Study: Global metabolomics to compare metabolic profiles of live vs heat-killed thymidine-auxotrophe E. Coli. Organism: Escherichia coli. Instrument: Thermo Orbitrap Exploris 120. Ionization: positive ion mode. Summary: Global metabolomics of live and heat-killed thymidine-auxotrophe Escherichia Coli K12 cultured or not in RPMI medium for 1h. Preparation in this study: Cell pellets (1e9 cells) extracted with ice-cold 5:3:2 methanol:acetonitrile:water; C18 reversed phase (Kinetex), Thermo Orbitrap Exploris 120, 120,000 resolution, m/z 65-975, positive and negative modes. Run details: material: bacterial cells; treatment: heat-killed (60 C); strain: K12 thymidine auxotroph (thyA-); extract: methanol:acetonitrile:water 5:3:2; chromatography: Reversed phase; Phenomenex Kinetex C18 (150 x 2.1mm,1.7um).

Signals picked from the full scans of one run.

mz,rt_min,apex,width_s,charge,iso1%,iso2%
271.274,1.93,5.4e4,3,-,-,-
367.173,1.93,5.2e4,5,-,-,-
135.081,1.93,4.3e4,2,-,-,-
450.343,1.94,9.3e4,2,-,-,-
175.169,1.94,9.1e4,2,-,-,-
132.035,1.94,7.7e4,12,-,-,-
485.288,1.94,7.2e4,9,-,-,-
157.159,1.94,4.1e4,2,-,-,-
387.274,1.94,6.5e5,2,1,23,-
405.285,1.94,4.6e5,2,1,21,-
422.311,1.94,2.8e5,2,1,20,-
369.263,1.94,9.2e4,2,1,19,-
285.290,1.94,6.5e4,2,-,-,-
272.258,1.94,5.5e4,1,-,-,-
186.222,1.95,2.9e5,2,1,14,-
357.311,1.95,4.9e4,1,-,-,-
115.076,1.95,4.3e4,6,-,-,-
205.017,1.95,3.8e4,8,-,-,-
311.221,1.95,3.6e4,5,-,-,-
365.193,1.95,3.5e4,9,-,-,-
181.988,1.95,3.5e4,8,-,-,-
216.141,1.95,1.8e5,11,-,-,-
245.211,1.95,1.7e5,4,1,15,-
273.110,1.95,5.9e4,2,-,-,-
369.225,1.95,4.9e4,4,-,-,-
244.263,1.95,4.8e4,3,-,-,-
288.253,1.95,3.7e4,2,-,-,-
364.269,1.95,3.4e4,5,-,-,-
331.260,1.96,1.1e5,1,2,32,-
385.317,1.96,1.1e5,1,-,-,-
379.724,1.96,9.7e4,9,-,-,-
267.193,1.96,9.6e4,4,-,-,-
467.277,1.96,4.4e4,8,-,-,-
227.201,1.96,2.5e5,4,1,15,-
429.217,1.96,1.9e5,2,1,33,-
288.290,1.96,1.1e5,2,-,-,-
186.131,1.96,1.0e5,12,-,-,-
324.270,1.96,5.1e4,3,-,-,-
343.295,1.97,3.8e5,2,1,18,-
90.008,1.97,8.9e4,4,-,-,-
237.146,1.97,5.4e4,2,-,-,-
339.141,1.97,3.7e4,2,-,-,-
214.180,1.97,1.1e5,2,-,-,-
215.164,1.97,8.9e4,2,-,-,-
236.162,1.97,7.7e4,2,-,-,-
197.154,1.97,7.3e4,9,-,-,-
365.278,1.97,5.1e4,2,-,-,-
416.374,1.97,4.1e4,8,-,-,-
334.186,1.97,3.9e4,2,-,-,-
230.248,1.97,5.4e5,3,1,14,-
227.164,1.97,6.7e4,4,-,-,-
411.178,1.97,4.5e4,2,-,-,-
205.122,1.97,4.1e4,4,-,-,-
362.217,1.97,3.6e4,4,-,-,-
398.230,1.98,8.3e4,3,-,-,-
337.228,1.98,5.4e4,2,-,-,-
209.154,1.98,5.0e4,5,-,-,-
311.146,1.98,4.5e4,4,-,-,-
410.238,1.98,3.9e4,1,-,-,-
351.214,1.98,6.3e4,6,-,-,-
442.338,1.98,5.1e4,4,-,-,-
415.194,1.98,4.4e4,2,-,-,-
611.425,1.99,4.3e4,2,-,-,-
401.238,1.99,4.1e4,6,-,-,-
357.239,1.99,3.6e4,4,-,-,-
349.199,1.99,3.5e4,4,-,-,-
299.110,1.99,3.7e5,1,1,16,-
393.298,1.99,3.5e5,6,1,24,-
381.167,1.99,1.9e5,1,1,21,-
397.325,1.99,1.9e5,7,1,29,-
375.212,1.99,1.6e5,2,-,-,-
277.128,1.99,1.3e5,2,-,-,-
327.142,1.99,1.2e5,2,-,-,-
322.186,1.99,1.1e5,2,-,-,-
411.188,1.99,8.9e4,2,-,-,-
348.275,1.99,8.2e4,2,-,-,-
277.216,1.99,6.8e4,4,-,-,-
235.114,1.99,6.6e4,1,-,-,-
433.170,1.99,6.0e4,2,-,-,-
428.194,1.99,4.7e4,2,-,-,-
213.149,1.99,4.3e4,4,-,-,-
214.601,1.99,3.9e4,1,-,-,-
511.186,1.99,3.7e4,1,-,-,-
383.259,1.99,3.6e4,5,-,-,-
235.130,1.99,3.6e4,2,-,-,-
443.126,1.99,3.5e4,1,-,-,-
140.068,1.99,3.5e4,7,-,-,-
313.237,2.00,5.6e5,2,1,17,-
302.305,2.00,2.0e5,2,-,-,-
213.600,2.00,9.7e4,2,-,-,-
450.343,2.00,8.7e4,1,-,-,-
195.138,2.00,6.0e4,4,-,-,-
350.217,2.00,5.5e4,2,-,-,-
426.170,2.00,5.1e4,2,-,-,-
185.117,2.00,4.7e4,2,-,-,-
234.114,2.00,4.6e4,2,-,-,-
211.133,2.00,4.5e4,8,-,-,-
443.241,2.00,4.5e4,2,-,-,-
318.300,2.00,4.1e4,1,-,-,-
421.144,2.00,3.6e4,1,-,-,-
405.285,2.00,6.4e5,2,1,22,-
359.185,2.00,1.8e5,3,-,-,-
740.644,2.00,6.3e4,6,-,-,-
740.407,2.01,9.3e4,2,-,-,-
258.279,2.01,5.7e4,2,-,-,-
327.271,2.01,4.9e4,3,-,-,-
283.227,2.01,4.2e4,2,-,-,-
151.112,2.01,3.6e4,6,-,-,-
88.371,2.01,4.2e5,2,-,-,-
87.821,2.01,2.5e5,1,-,-,-
545.137,2.01,1.3e5,2,-,-,-
272.258,2.01,1.1e5,1,-,-,-
87.932,2.01,1.0e5,1,-,-,-
89.008,2.01,1.0e5,2,-,-,-
814.314,2.01,7.7e4,2,-,-,-
165.991,2.01,7.2e4,2,-,-,-
136.022,2.01,6.9e4,2,-,-,-
108.518,2.01,6.1e4,2,-,-,-
90.146,2.01,5.7e4,2,-,-,-
241.216,2.01,5.6e4,5,-,-,-
297.242,2.01,5.5e4,6,-,-,-
279.232,2.01,5.1e4,3,-,-,-
181.122,2.01,4.8e4,11,-,-,-
381.226,2.01,4.8e4,6,-,-,-
481.073,2.01,4.7e4,2,-,-,-
103.131,2.01,4.3e4,2,-,-,-
477.076,2.01,4.3e4,2,-,-,-
181.159,2.01,4.0e4,2,-,-,-
110.009,2.01,3.8e4,2,-,-,-
200.237,2.01,3.4e4,4,-,-,-
690.507,2.02,4.6e5,6,-,-,-
105.069,2.02,4.5e5,2,-,-,-
270.316,2.02,4.2e5,2,1,23,-
467.121,2.02,3.0e5,4,1,28,-
793.389,2.02,2.0e5,1,-,-,-
99.014,2.02,1.2e5,2,-,-,-
468.272,2.02,1.1e5,2,-,-,-
511.303,2.02,1.0e5,10,1,45,-
114.128,2.02,8.4e4,3,-,-,-
120.026,2.02,7.9e4,2,-,-,-
269.211,2.02,6.1e4,4,-,-,-
491.101,2.02,6.1e4,2,-,-,-
479.076,2.02,5.8e4,2,-,-,-
463.188,2.02,5.7e4,1,-,-,-
507.269,2.02,5.1e4,8,-,-,-
342.373,2.02,4.9e4,3,-,-,-
121.023,2.02,4.9e4,2,-,-,-
225.185,2.02,4.7e4,4,-,-,-
128.107,2.02,4.4e4,2,-,-,-
485.171,2.02,4.3e4,1,-,-,-
178.159,2.02,4.2e4,2,-,-,-
202.159,2.02,3.9e4,3,-,-,-
223.988,2.02,5.8e5,15,1,7,-
424.246,2.02,5.2e5,2,1,23,-
110.071,2.02,2.7e5,2,-,-,-
779.471,2.02,2.1e5,4,1,38,-
207.018,2.02,1.6e5,12,-,-,-
69.070,2.02,1.1e5,1,-,-,-
155.143,2.02,9.9e4,6,-,-,-
116.144,2.02,9.5e4,2,-,-,-
341.175,2.02,8.6e4,3,-,-,-
211.169,2.02,8.0e4,2,-,-,-
214.253,2.02,7.7e4,2,-,-,-
138.066,2.02,7.3e4,2,-,-,-
533.285,2.02,7.3e4,8,-,-,-
155.107,2.02,7.2e4,2,-,-,-
164.143,2.02,7.0e4,2,-,-,-
85.084,2.02,7.0e4,2,-,-,-
335.306,2.02,6.4e4,5,-,-,-
400.238,2.02,6.1e4,7,-,-,-
154.142,2.02,6.1e4,3,-,-,-
343.266,2.02,5.8e4,6,-,-,-
229.137,2.02,5.5e4,4,-,-,-
143.143,2.02,4.4e4,1,-,-,-
727.641,2.02,4.4e4,3,-,-,-
693.526,2.02,4.3e4,3,-,-,-
199.181,2.02,3.5e4,3,-,-,-
130.159,2.02,6.5e5,3,-,-,-
748.487,2.02,2.1e5,3,1,54,-
158.964,2.02,1.6e5,9,-,-,-
283.118,2.02,1.2e5,2,-,-,-
446.228,2.02,1.0e5,2,-,-,-
136.112,2.02,8.2e4,2,-,-,-
284.910,2.02,6.6e4,7,-,-,-
493.293,2.02,5.3e4,5,-,-,-
382.333,2.02,4.9e4,3,-,-,-
80.948,2.02,4.7e4,2,-,-,-
340.357,2.02,4.5e4,2,-,-,-
306.895,2.02,4.1e4,3,-,-,-
273.242,2.02,3.8e4,1,-,-,-
228.196,2.03,8.9e5,1,1,12,-
69.045,2.03,8.1e5,2,-,-,-
726.505,2.03,5.7e5,4,1,43,10
250.178,2.03,4.5e5,1,-,-,-
706.529,2.03,4.3e5,4,1,22,-
718.539,2.03,4.0e5,4,-,-,-
371.316,2.03,2.6e5,9,-,-,-
78.281,2.03,2.1e5,4,-,-,-
691.511,2.03,2.0e5,6,-,-,-
226.951,2.03,2.0e5,3,-,-,-
